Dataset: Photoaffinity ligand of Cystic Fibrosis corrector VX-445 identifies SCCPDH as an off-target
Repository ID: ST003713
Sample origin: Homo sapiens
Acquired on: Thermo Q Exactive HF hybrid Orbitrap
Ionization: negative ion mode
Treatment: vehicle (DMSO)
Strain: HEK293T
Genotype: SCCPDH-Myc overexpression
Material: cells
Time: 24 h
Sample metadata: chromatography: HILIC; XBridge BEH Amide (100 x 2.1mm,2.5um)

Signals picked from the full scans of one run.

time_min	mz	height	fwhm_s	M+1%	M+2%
0.02	224.909	8.8e4	2	-	-
0.03	188.933	1.4e5	4	-	-
0.03	353.849	7.6e4	3	-	-
0.03	307.856	5.3e4	3	-	-
0.03	310.860	2.6e4	5	-	-
0.03	481.792	2.4e4	3	-	-
0.03	334.864	1.3e5	3	-	-
0.03	192.928	6.9e4	3	-	-
0.03	335.862	6.6e4	3	-	-
0.03	189.931	6.2e4	5	-	-
0.03	308.864	5.5e4	3	-	-
0.03	328.827	5.2e4	3	-	-
0.03	484.789	4.4e4	3	-	-
0.03	147.941	3.4e4	3	-	-
0.03	654.679	2.6e4	6	-	-
0.04	482.789	2.1e5	3	-	-
0.04	326.830	1.8e5	3	-	-
0.04	486.766	9.4e4	7	-	-
0.04	191.931	7.2e4	5	-	-
0.04	554.719	6.6e4	3	-	-
0.04	476.776	4.3e4	5	-	-
0.04	480.794	3.9e4	3	-	-
0.04	340.854	3.7e4	4	-	-
0.04	586.691	3.4e4	5	26	-
0.04	732.623	3.1e4	3	25	37
0.04	192.932	2.7e4	4	-	-
0.04	384.846	2.6e4	6	-	-
0.04	338.859	8.7e4	4	-	-
0.04	628.720	3.7e4	3	24	56
0.05	182.896	4.7e4	4	-	-
0.05	145.941	4.1e4	4	-	-
0.07	106.040	1.9e5	1	-	-
0.16	106.040	1.1e5	2	-	-
0.22	326.904	2.3e4	65	-	-
0.26	106.041	1.5e5	1	-	-
0.31	162.839	1.2e5	60	-	-
0.33	164.836	3.9e4	59	-	-
0.37	106.040	2.1e5	2	-	-
0.37	160.841	1.1e5	62	-	-
0.41	83.025	2.5e4	1	-	-
0.42	106.041	2.4e5	2	-	-
0.49	117.928	3.8e4	59	-	-
0.55	106.041	1.6e5	1	-	-
0.60	106.040	1.2e5	2	-	-
0.64	106.041	1.6e5	1	-	-
0.65	173.926	3.6e4	52	-	-
0.67	106.041	1.3e5	1	-	-
0.70	99.926	3.3e4	57	-	-
0.71	106.040	1.2e5	1	-	-
0.73	106.041	1.0e5	1	-	-
0.73	192.928	6.4e4	69	-	-
0.77	106.041	1.8e5	1	-	-
0.81	115.920	5.5e4	53	-	-
0.82	132.867	2.2e5	21	-	-
0.82	106.040	2.0e5	1	-	-
0.84	106.041	8.6e4	1	-	-
0.90	106.041	1.2e5	2	-	-
0.94	106.041	2.0e5	1	-	-
1.04	106.041	1.1e5	2	-	-
1.10	116.928	2.2e5	22	-	-
1.10	106.041	8.9e4	1	-	-
1.14	106.041	8.8e4	2	-	-
1.17	106.041	1.6e5	2	-	-
1.18	485.069	1.1e5	4	18	11
1.18	589.063	4.2e4	4	39	-
1.18	365.024	2.6e4	19	-	-
1.18	603.115	2.4e4	4	39	-
1.18	489.278	1.1e5	6	33	-
1.18	447.092	3.3e4	4	-	-
1.18	825.110	2.9e4	4	42	-
1.19	403.066	6.1e4	4	-	-
1.19	254.990	2.9e4	23	-	-
1.20	165.040	5.0e4	4	-	-
1.21	106.040	2.4e5	1	-	-
1.21	473.283	7.5e4	4	31	-
1.21	376.052	4.7e4	4	-	-
1.21	195.003	2.6e4	2	-	-
1.21	195.999	2.2e5	3	-	-
1.21	330.046	4.4e4	4	-	-
1.21	162.998	3.6e4	19	-	-
1.21	313.079	2.9e4	5	-	-
1.21	223.020	2.5e4	20	-	-
1.21	319.039	2.4e4	4	-	-
1.21	255.026	2.4e4	19	-	-
1.21	421.227	8.6e4	4	25	-
1.21	98.949	6.1e4	4	-	-
1.21	323.172	5.9e4	4	-	-
1.21	239.060	5.6e4	5	-	-
1.21	305.023	4.1e4	19	-	-
1.21	248.973	2.5e4	4	-	-
1.21	321.211	2.5e4	3	-	-
1.21	223.028	2.4e4	5	-	-
1.22	293.180	1.6e5	4	14	-
1.22	297.244	4.4e4	4	-	-
1.22	283.264	3.4e4	4	-	-
1.22	479.214	6.3e4	6	29	-
1.22	279.164	5.9e4	4	-	-
1.22	286.996	3.2e4	23	-	-
1.22	565.287	2.3e4	6	-	-
1.23	195.810	2.1e5	8	-	-
1.23	239.129	5.2e4	5	-	-
1.23	208.098	3.8e4	4	-	-
1.23	337.206	2.6e4	4	-	-
1.23	269.212	2.3e4	3	-	-
1.23	553.251	5.3e4	5	-	-
1.23	353.064	5.1e4	4	-	-
1.23	255.197	3.6e4	5	-	-
1.23	136.862	3.3e4	10	-	-
1.23	155.143	3.1e4	5	-	-
1.23	457.317	2.3e4	4	-	-
1.24	283.080	3.9e4	4	-	-
1.24	249.150	3.3e4	4	-	-
1.24	207.139	3.2e4	5	-	-
1.24	299.259	2.6e4	5	-	-
1.24	311.223	2.6e4	4	-	-
1.24	236.999	2.5e4	22	-	-
1.24	417.211	9.0e4	4	-	-
1.24	247.044	3.7e4	4	-	-
1.24	201.802	3.3e4	7	-	-
1.24	283.192	3.1e4	4	-	-
1.24	309.175	6.1e4	4	-	-
1.24	451.182	3.4e4	8	-	-
1.24	293.050	2.9e4	4	-	-
1.25	353.201	4.3e4	3	-	-
1.25	259.816	4.3e4	6	-	-
1.25	171.831	3.2e4	5	-	-
1.25	327.254	2.5e4	4	-	-
1.25	374.990	2.3e4	19	-	-
1.25	257.819	1.1e5	6	-	-
1.25	537.256	8.8e4	7	-	-
1.25	285.207	4.0e4	5	-	-
1.25	465.198	3.4e4	6	-	-
1.25	491.214	3.2e4	7	-	-
1.25	271.228	3.1e4	4	-	-
1.25	267.144	2.6e4	4	-	-
1.26	199.805	1.3e5	8	-	-
1.26	463.219	1.3e5	6	27	-
1.26	255.822	1.2e5	6	-	-
1.26	293.176	9.5e4	5	27	-
1.26	167.836	7.3e4	10	-	-
1.26	391.161	6.6e4	11	-	-
1.26	389.182	6.3e4	8	-	-
1.26	475.219	3.4e4	6	-	-
1.26	418.214	3.2e4	4	-	-
1.26	134.894	2.9e4	7	-	-
1.26	230.986	2.8e4	4	-	-
1.26	447.187	2.7e4	11	-	-
1.26	313.239	2.6e4	5	-	-
1.26	525.256	2.6e4	6	-	-
1.26	343.213	2.5e4	5	-	-
1.26	269.176	2.5e4	5	-	-
1.26	426.968	2.4e4	3	-	-
1.26	595.023	2.4e4	19	-	-
1.26	579.028	2.4e4	17	-	-
1.26	449.203	4.3e4	9	-	-
1.26	423.187	3.7e4	8	-	-
1.26	313.176	2.9e4	4	-	-
1.26	193.087	2.6e4	7	-	-
1.26	419.229	2.6e4	6	-	-
1.26	302.991	2.3e4	7	-	-
1.26	209.154	2.3e4	4	-	-
1.27	435.187	1.7e5	6	23	-
1.27	447.224	7.1e4	6	-	-
1.27	509.224	6.7e4	6	23	-
1.27	521.261	6.1e4	6	-	-
1.27	213.149	5.7e4	4	-	-
1.27	253.145	5.5e4	4	-	-
1.27	435.224	4.9e4	5	-	-
1.27	611.293	4.1e4	5	-	-
1.27	451.219	3.9e4	6	-	-
1.27	505.266	3.3e4	5	-	-
1.27	385.010	2.8e4	17	-	-
1.27	420.196	2.5e4	9	-	-
1.27	144.923	5.0e4	67	-	-
1.27	333.018	3.7e4	20	-	-
1.27	595.298	3.4e4	6	-	-
1.27	461.203	2.9e4	8	-	-
1.27	370.995	2.6e4	9	-	-
1.27	515.015	2.6e4	18	-	-
1.27	265.011	2.3e4	23	-	-
1.28	313.165	1.1e5	5	20	-
1.28	239.092	5.4e4	7	-	-
1.28	315.182	3.5e4	5	-	-
1.28	437.203	2.4e4	8	-	-
1.28	138.019	1.8e5	4	-	-
1.28	315.137	4.9e4	4	-	-
1.28	241.144	4.8e4	5	-	-
1.28	469.029	3.4e4	19	-	-
1.28	433.208	3.4e4	9	-	-
1.28	549.256	3.0e4	6	-	-
1.28	431.192	2.8e4	6	-	-
1.28	257.176	2.6e4	4	-	-
1.28	538.259	2.5e4	5	-	-
1.28	211.097	6.9e4	7	-	-
1.28	130.992	5.9e4	20	-	-
1.28	373.187	4.9e4	7	-	-
1.28	194.988	4.5e4	18	-	-
1.28	215.165	4.4e4	4	-	-
1.28	477.234	4.3e4	11	-	-
1.28	203.002	3.4e4	4	-	-
1.28	271.192	3.1e4	5	-	-
1.28	403.161	3.0e4	7	-	-
1.28	199.134	2.9e4	4	-	-
1.28	537.018	2.5e4	20	-	-
1.28	439.003	2.3e4	23	-	-
1.29	375.166	5.3e4	12	-	-
1.29	377.145	4.0e4	6	-	-
1.29	299.186	3.0e4	5	-	-
1.29	359.171	2.7e4	13	-	-
1.29	243.160	8.8e4	5	-	-
1.29	243.124	5.2e4	12	-	-
1.29	431.229	4.9e4	6	-	-
1.29	403.197	4.6e4	9	-	-
1.29	509.261	3.3e4	6	-	-
1.29	111.044	2.6e4	7	-	-
1.29	493.266	2.5e4	7	-	-
1.29	387.166	2.5e4	9	-	-
1.29	283.155	2.5e4	5	-	-
1.29	244.985	2.4e4	21	-	-
1.29	403.001	2.3e4	15	-	-
1.30	100.933	1.4e5	65	-	-
1.30	349.150	3.3e4	7	-	-
1.30	417.177	2.4e4	9	-	-
1.30	285.171	2.4e4	5	-	-
1.30	227.129	5.4e4	5	-	-
1.30	188.986	4.4e4	5	-	-
1.30	270.208	3.4e4	4	-	-
1.30	547.022	2.7e4	20	-	-
1.31	219.030	1.1e5	4	-	-
1.31	93.009	8.8e4	4	-	-
1.31	187.007	1.4e5	4	-	-
1.31	215.092	8.7e4	5	-	-
1.31	185.118	3.0e4	5	-	-
1.31	405.177	2.8e4	12	-	-
1.31	309.153	2.8e4	5	-	-
1.31	301.166	2.7e4	5	-	-
1.31	229.144	6.6e4	5	-	-
1.31	146.054	4.7e4	3	-	-
1.31	283.111	4.1e4	4	-	-
1.31	201.149	2.4e4	3	-	-
1.31	421.172	2.4e4	9	-	-
1.32	273.017	5.1e4	19	-	-
1.32	321.119	2.5e4	4	-	-
1.32	291.145	2.4e4	4	-	-
1.32	171.102	1.4e5	5	10	-
1.32	99.045	9.0e4	9	-	-
1.32	121.029	8.3e4	4	-	-
1.32	87.009	6.7e4	12	-	-
1.32	361.151	6.2e4	6	-	-
1.32	437.023	4.3e4	19	-	-
1.32	335.135	4.3e4	4	-	-
1.32	209.004	4.2e4	24	-	-
1.32	187.133	4.0e4	4	-	-
1.32	144.045	3.3e4	4	-	-
1.32	169.086	2.5e4	13	-	-
1.32	373.151	2.3e4	8	-	-
1.33	215.129	7.3e4	4	-	-
1.33	347.135	5.4e4	5	-	-
1.33	333.119	4.0e4	5	-	-
1.33	106.041	1.4e5	1	-	-
1.33	113.060	5.6e4	9	-	-
1.33	308.998	5.3e4	22	-	-
1.33	315.145	4.3e4	8	-	-
1.33	227.092	4.0e4	6	-	-
1.33	303.007	3.1e4	22	-	-
1.33	419.032	2.7e4	24	-	-
1.33	497.024	2.6e4	19	-	-
1.33	153.091	2.5e4	8	-	-
1.33	307.159	2.4e4	3	-	-
1.33	551.033	2.4e4	15	-	-
1.33	171.831	2.3e4	2	-	-
1.33	413.005	2.3e4	19	-	-
1.34	155.071	6.3e4	8	-	-
1.34	387.026	4.2e4	49	-	-
1.34	155.107	4.0e4	4	-	-
1.34	157.086	3.4e4	7	-	-
1.34	393.177	2.8e4	6	-	-
1.34	139.076	2.5e4	8	-	-
1.34	369.035	2.5e4	14	-	-
1.34	295.137	2.5e4	4	-	-
1.34	418.996	2.4e4	22	-	-
1.34	241.108	1.1e5	5	16	-
1.34	199.097	1.0e5	5	-	-
1.34	172.991	9.9e4	3	-	-
1.34	97.066	5.0e4	9	-	-
1.34	257.103	4.0e4	7	-	-
1.34	186.998	3.3e4	49	-	-
1.34	347.171	2.8e4	10	-	-
1.34	287.150	2.4e4	6	-	-
1.35	201.113	1.2e5	4	-	-
1.35	213.015	8.0e4	4	-	-
1.35	213.113	3.8e4	6	-	-
1.35	142.992	2.6e4	24	-	-
1.35	501.036	2.3e4	20	-	-
1.35	257.140	4.3e4	6	-	-
1.35	363.166	3.0e4	11	-	-
1.35	319.140	2.9e4	7	-	-
1.35	305.124	4.3e4	5	-	-
1.35	127.039	4.1e4	4	-	-
1.35	235.000	2.8e4	14	-	-
1.35	353.004	2.7e4	20	-	-
1.35	567.267	2.6e4	5	-	-
1.36	333.156	9.1e4	5	-	-
1.36	391.198	6.2e4	8	-	-
1.36	407.192	6.2e4	9	-	-
1.36	493.230	6.1e4	11	22	-
1.36	173.118	6.0e4	4	-	-
1.36	271.119	4.1e4	8	-	-
1.36	481.229	3.8e4	8	-	-
1.36	266.990	2.4e4	15	-	-
1.36	345.156	1.3e5	4	17	-
1.36	419.193	1.0e5	9	-	-
1.36	289.130	8.9e4	5	21	-
1.36	317.161	8.0e4	5	-	-
1.36	379.161	3.0e4	8	-	-
1.36	421.208	2.7e4	8	-	-
1.37	171.007	2.4e4	21	-	-
1.37	228.160	1.3e5	4	-	-
1.37	317.124	9.3e4	5	-	-
1.37	465.234	3.8e4	9	-	-
1.37	162.982	3.7e4	18	-	-
1.37	108.045	3.0e4	3	-	-
1.37	164.996	2.5e4	25	-	-
1.38	273.135	7.2e4	9	-	-
1.38	173.003	2.5e4	11	-	-
1.38	185.081	8.3e4	10	-	-
1.38	329.161	3.5e4	10	-	-
1.38	269.140	2.5e4	12	-	-
1.38	239.129	2.3e4	4	-	-
1.39	106.040	7.4e4	1	-	-
1.39	125.096	2.4e4	7	-	-
1.39	135.970	6.9e4	4	-	-
1.40	236.096	9.2e4	4	-	-
1.40	157.871	2.3e4	5	-	-
1.41	331.140	4.4e4	6	-	-
1.41	159.102	3.7e4	6	-	-
1.41	289.012	2.5e4	24	-	-
1.42	214.145	2.0e5	3	11	-
1.42	106.040	1.4e5	1	-	-
1.42	180.878	4.9e4	2	-	-
1.42	287.114	3.3e4	7	-	-
1.43	170.985	1.1e5	3	-	-
1.43	178.880	1.4e5	3	-	-
1.43	146.987	4.0e4	30	-	-
1.43	172.982	3.6e4	3	-	-
1.43	249.153	2.8e4	4	-	-
1.43	203.092	2.3e4	5	-	-
1.44	740.549	1.4e5	3	43	11
1.44	215.092	7.0e4	6	-	-
1.44	144.991	6.7e4	22	-	-
1.44	482.176	3.6e4	4	-	-
1.44	200.129	3.5e4	4	-	-
1.44	259.119	7.3e4	12	-	-
1.44	127.076	3.2e4	6	-	-
1.44	747.520	2.5e4	4	-	-
1.45	173.081	1.8e5	6	10	-
1.45	261.134	5.2e4	4	-	-
1.45	255.088	6.8e4	5	-	-
1.45	802.563	4.4e4	4	-	-
1.46	155.873	1.1e5	4	-	-
1.46	157.872	4.0e4	3	-	-
1.46	229.108	3.0e4	11	-	-
1.46	287.084	2.8e4	4	-	-
1.46	371.060	8.6e4	3	16	-
1.46	594.342	5.1e4	3	35	-
1.46	552.274	5.1e4	3	-	-
1.46	249.032	4.4e4	3	-	-
1.46	495.029	3.9e4	5	-	-
1.46	499.004	2.8e4	6	-	-
1.47	506.289	1.6e5	3	25	-
1.47	540.331	1.4e5	3	27	-
1.47	186.113	1.1e5	4	-	-
1.47	776.547	7.6e4	4	46	-
1.47	572.385	7.2e4	3	-	-
1.47	301.121	6.1e4	3	-	-
1.47	478.258	5.1e4	3	28	-
1.47	364.995	5.0e4	3	-	-
1.47	409.273	4.0e4	3	-	-
1.47	285.126	3.8e4	3	-	-
1.47	513.019	3.6e4	5	-	-
1.47	210.884	3.5e4	2	-	-
1.47	159.007	3.2e4	4	-	-
1.47	554.290	2.9e4	4	-	-
1.47	531.010	2.8e4	7	-	-
1.47	437.304	2.7e4	3	-	-
1.47	249.078	2.6e4	4	-	-
1.47	434.991	2.6e4	4	-	-
1.47	694.432	2.5e4	3	-	-
1.47	299.919	2.4e4	4	-	-
1.47	485.338	1.9e5	4	27	-
1.47	566.347	1.0e5	4	36	-
1.47	391.290	8.3e4	3	19	-
1.47	509.289	8.1e4	3	-	-
1.47	528.274	7.0e4	3	23	-
1.47	483.152	6.7e4	3	27	-
1.47	463.023	6.1e4	4	-	-
1.47	241.072	5.4e4	4	-	-
1.47	459.011	4.1e4	4	-	-
1.47	568.363	4.0e4	3	-	-
1.47	511.183	3.8e4	3	-	-
